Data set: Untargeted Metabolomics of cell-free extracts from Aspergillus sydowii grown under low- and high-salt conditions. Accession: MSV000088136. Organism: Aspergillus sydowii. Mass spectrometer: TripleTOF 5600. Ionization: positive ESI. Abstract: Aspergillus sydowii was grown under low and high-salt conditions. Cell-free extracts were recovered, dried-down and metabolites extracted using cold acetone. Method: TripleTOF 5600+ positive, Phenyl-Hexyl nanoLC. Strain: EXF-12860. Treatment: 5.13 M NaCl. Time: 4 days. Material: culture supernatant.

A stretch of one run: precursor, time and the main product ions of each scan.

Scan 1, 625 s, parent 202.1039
98.9607/12
114.9524/94
115.0179/47
115.9701/34
142.9693/60
143.9552/23
143.9612/141
145.0425/39
145.0484/39
145.0544/38
155.9709/16
155.9982/47
156.1137/31
156.9766/106
160.9745/189
170.1303/25
183.9601/43
184.0463/17
184.0941/17
202.1058/999

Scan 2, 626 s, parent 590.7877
70.0677/74
199.1046/110
199.1190/63
200.1114/200
211.1129/97
227.0962/67
227.1077/284
228.1034/101
284.1116/75
284.1257/168
353.1511/438
371.1362/193
371.1735/128
372.1621/86
397.1775/133
411.1530/225
415.2397/90
428.1960/184
509.7612/150
511.2747/201
511.3210/370
512.2823/50
512.3071/402
518.2606/202
518.7514/999
518.7828/607
519.2615/405
546.7676/156
569.2909/583
569.3453/371
581.7820/161
590.7800/432

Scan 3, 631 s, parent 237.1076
57.0720/166
121.0065/248
123.0035/366
125.0600/239
128.9478/128
135.0890/110
140.9847/113
149.0394/237
149.0506/87
149.1055/87
151.0348/219
165.8995/240
166.0875/122
167.0562/77
177.0852/84
177.9148/95
178.9960/95
179.0596/257
179.0764/119
179.1123/111
190.9920/241
191.0445/164
191.0604/170
191.1774/98
192.9452/104
195.0947/387
195.9284/388
195.9508/108
201.1640/118
206.9278/91
217.1449/140
219.0357/158
219.1715/340
219.2101/117
221.0811/100
237.1050/999

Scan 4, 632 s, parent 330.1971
116.0696/337
130.0861/154
158.9701/122
165.9008/207
168.9214/55
174.9969/134
183.9075/69
185.1295/46
187.1444/999
188.0105/194
194.9435/65
195.9145/62
195.9446/313
196.9492/47
197.1340/210
209.9488/61
210.9316/205
215.1350/440
223.9827/51
225.1190/127
237.9229/234
237.9393/52
237.9589/156
238.9625/49
239.9641/98
239.9794/183
241.9849/158
242.1603/92
272.2769/139
283.9539/103
283.9981/711
284.0331/71
312.0595/60
312.1318/75
313.1783/254
313.2017/60

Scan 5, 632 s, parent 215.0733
57.0743/51
71.0540/45
83.0871/41
109.1025/125
127.0267/63
127.1117/975
129.0017/211
139.1477/47
140.9610/88
141.0990/94
155.0994/66
157.0072/50
157.0326/999
168.9912/228
169.0341/62
169.0845/155
169.1377/114
175.0449/165
186.9989/69
187.1490/163
197.0399/60
197.0663/74
197.0852/56
197.1286/626
215.0745/525

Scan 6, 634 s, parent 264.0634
72.9357/67
86.0977/73
104.0506/80
105.0561/81
116.9614/42
122.0266/65
123.0496/65
131.9503/75
139.0338/70
140.0358/70
143.9901/79
145.9629/190
157.9666/123
157.9990/379
158.0127/49
158.9745/999
160.9838/75
172.9927/78
175.9782/417
177.0157/52
178.0957/157
188.0103/674
198.1252/184
198.1338/55
205.1007/300
206.0218/564
206.0982/550
206.1099/141
218.0260/174
218.0376/48
218.8731/204
223.0663/147
224.0331/49
245.9016/92
246.0720/92
246.1271/236

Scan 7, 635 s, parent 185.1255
97.1004/44
98.9613/75
99.9674/114
114.9556/204
115.9646/163
126.9630/50
127.0249/81
139.0718/52
139.9617/58
139.9903/69
140.9940/77
143.9577/999
149.1295/55
157.1346/44
185.1276/926

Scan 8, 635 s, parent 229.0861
89.0620/46
95.0824/43
136.9300/59
141.0871/63
141.1278/140
141.9597/231
151.0404/55
153.0038/63
155.1059/159
159.9554/110
160.0213/40
165.0913/109
169.0946/110
171.0487/95
181.0312/214
182.9599/145
183.0514/999
187.9843/409
201.0247/90
201.0599/198
211.0531/71
211.1060/847
211.1367/89

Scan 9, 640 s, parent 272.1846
126.0482/61
152.9971/68
172.0927/107
172.1024/72
173.0063/143
181.0320/128
182.0222/110
182.0346/451
183.0467/148
183.0669/129
183.9278/185
184.0524/999
193.1354/199
194.1102/190
196.1006/153
197.0312/115
198.0237/77
198.0395/77
200.0148/425
202.0624/388
202.1065/155
208.0626/157
222.1419/833
226.0753/123
227.1801/740
228.0450/206
229.0955/124
230.0795/207
230.0932/321
230.2190/207
231.0334/218
254.0176/435
254.0938/739
254.1413/217
255.1646/131
257.0170/87

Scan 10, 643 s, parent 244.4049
62.0621/129
102.0912/999
103.0943/479
104.0941/159
123.1170/413
124.1195/254
143.1227/146
144.1052/87
166.0883/78
181.0950/82
185.1687/217
194.1382/212
198.0241/112
198.0609/300
198.1310/171
203.0052/152
226.0906/92
226.1234/315

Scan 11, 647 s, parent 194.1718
145.9605/157
150.0428/213
152.9759/215
165.9004/56
176.1185/58
177.1020/58
177.1126/246
194.1729/999

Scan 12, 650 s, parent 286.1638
86.0577/10
100.0754/41
116.0739/17
143.1028/13
143.1163/13
163.9095/36
168.1375/243
169.9023/14
171.1173/19
185.8998/48
193.1394/32
197.1206/20
197.1313/15
197.9341/50
198.0276/10
198.0574/20
198.1324/139
198.9638/10
212.9221/98
226.0021/21
228.0077/16
228.1153/37
239.9758/11
240.9570/30
241.9567/22
245.1492/11
250.0648/34
250.1101/17
268.0047/23
268.0794/43
268.0932/26
268.1079/12
268.1687/23
286.1658/999

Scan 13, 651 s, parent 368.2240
173.0792/52
323.1688/999
368.2278/347

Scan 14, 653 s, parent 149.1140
59.0515/245
61.0299/308
73.0660/718
89.0607/999
91.0596/163
93.0291/41
103.0342/43
117.0911/196
121.0271/141
131.0492/85
131.1060/146
133.0159/147

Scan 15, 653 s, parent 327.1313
174.9928/46
201.1015/999
242.0645/43
269.0873/47
281.0786/43
286.0587/108
299.1355/68
327.1349/482

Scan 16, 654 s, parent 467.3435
166.1548/69
166.1664/129
184.1676/435
271.1052/53
283.0284/72
285.1804/203
367.2497/82
383.2063/84
385.2656/999
385.2968/393

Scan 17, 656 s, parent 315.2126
143.0951/54
177.1115/48
184.1313/74
184.1625/49
193.1367/72
199.9888/132
202.1081/77
210.9869/53
223.0595/154
223.0759/142
223.0862/41
227.0794/82
227.1420/218
227.2264/41
234.1760/191
241.0981/42
245.1303/42
245.1535/113
246.1481/43
269.0710/119
269.0847/340
269.0995/134
269.1890/59
270.1275/119
281.0398/158
284.1864/46
287.0909/230
297.0679/109
297.0890/94
297.1526/133
297.1760/62
298.1265/47
302.1912/94
305.1416/47
305.1650/79
315.2171/999

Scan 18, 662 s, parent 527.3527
86.0973/79
216.9794/116
231.0267/41
245.1846/999
276.9937/55
283.1719/211
291.0428/55
291.0613/66
292.0551/46
321.0835/107
350.0658/83
351.0739/555
352.0807/450
363.0807/80
364.0845/116
453.1027/59
481.1817/47

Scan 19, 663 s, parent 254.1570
85.0288/66
127.0360/91
145.0482/294
163.0602/999
180.0844/70
237.1317/49
254.1582/194

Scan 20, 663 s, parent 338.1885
165.8979/41
184.1690/786
185.9562/33
186.9730/44
216.9816/47
217.9795/101
231.0332/49
253.0563/77
253.0646/77
263.9985/52
281.0357/67
292.0502/41
297.0553/340
297.0776/42
338.1898/999

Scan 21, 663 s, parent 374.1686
130.0847/65
174.0559/164
183.0560/55
198.0626/101
256.1074/536
258.9831/62
267.9974/215
268.9968/145
269.9993/318
282.0347/64
284.0356/40
286.0722/61
287.0521/61
338.1938/62
356.0879/59
356.1109/54
357.0624/81
357.2025/99
358.0703/999
374.1702/74

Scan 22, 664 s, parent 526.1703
216.9825/182
260.0336/67
275.9973/110
287.9957/62
291.0473/136
332.0525/42
350.0639/355
351.0719/999
363.0788/231
434.1474/41

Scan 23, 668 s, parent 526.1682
216.9789/65
230.0200/74
275.9899/95
277.0031/46
287.9887/50
290.0435/45
291.0493/103
332.0590/47
350.0645/313
351.0722/999
363.0741/238

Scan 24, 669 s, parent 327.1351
98.9855/84
136.0728/223
161.0186/68
174.9868/67
189.0153/182
201.1072/103
207.0228/999
221.0962/80
239.1555/49
251.0081/135
281.0464/239
281.0746/56
281.0887/245
283.0699/85
286.0470/139
309.1359/44
327.1368/641

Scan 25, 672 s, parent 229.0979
81.0711/27
83.0873/42
97.1012/40
108.0457/21
129.0580/57
137.9599/36
140.9617/37
141.0868/78
141.1295/54
141.9562/175
152.9966/22
155.0885/50
159.9547/86
165.0919/39
171.0524/76
173.1310/27
181.0344/173
181.1294/34
182.9566/44
183.0103/55
183.0480/416
183.0978/62
183.1395/56
183.1512/72
184.0921/48
187.9686/21
187.9843/81
187.9939/80
201.0520/65
201.1490/89
211.0552/29
211.0708/37
211.0839/92
211.1374/204
227.1369/23
229.1011/999

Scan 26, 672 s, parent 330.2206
86.0977/199
123.1151/138
133.0846/186
165.1172/77
168.1706/58
175.0958/288
177.1084/302
184.9766/61
185.1633/616
192.9265/83
195.1198/265
198.0065/63
207.1237/522
210.9355/164
213.1608/441
227.0094/68
227.9789/337
230.1331/91
239.1488/999
239.9743/93
240.9917/175
251.1472/810
251.1674/95
257.0551/265
257.0752/96
272.2595/294
283.9991/253
284.0484/76
284.0746/139
285.0424/266
285.0647/76
285.1819/76
289.0365/89
289.0601/128
307.0630/53
312.1944/133

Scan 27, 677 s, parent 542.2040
241.9986/41
450.1152/624
463.1234/124
468.1406/46
506.1779/999
524.1824/138
524.2101/50

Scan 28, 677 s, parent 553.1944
227.1342/95
283.0746/289
327.0636/844
327.0920/87
345.0716/67
369.0623/46
464.1497/78
507.1849/999
525.2120/124

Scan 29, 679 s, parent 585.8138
227.1392/196
228.1376/41
246.1142/71
265.0843/55
270.1421/45
319.0350/60
359.1780/642
359.6799/999
360.1817/104
416.2143/69
491.2198/116
492.2148/152

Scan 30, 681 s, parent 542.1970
450.1218/437
463.1111/42
463.1358/139
506.1794/999
524.1971/113
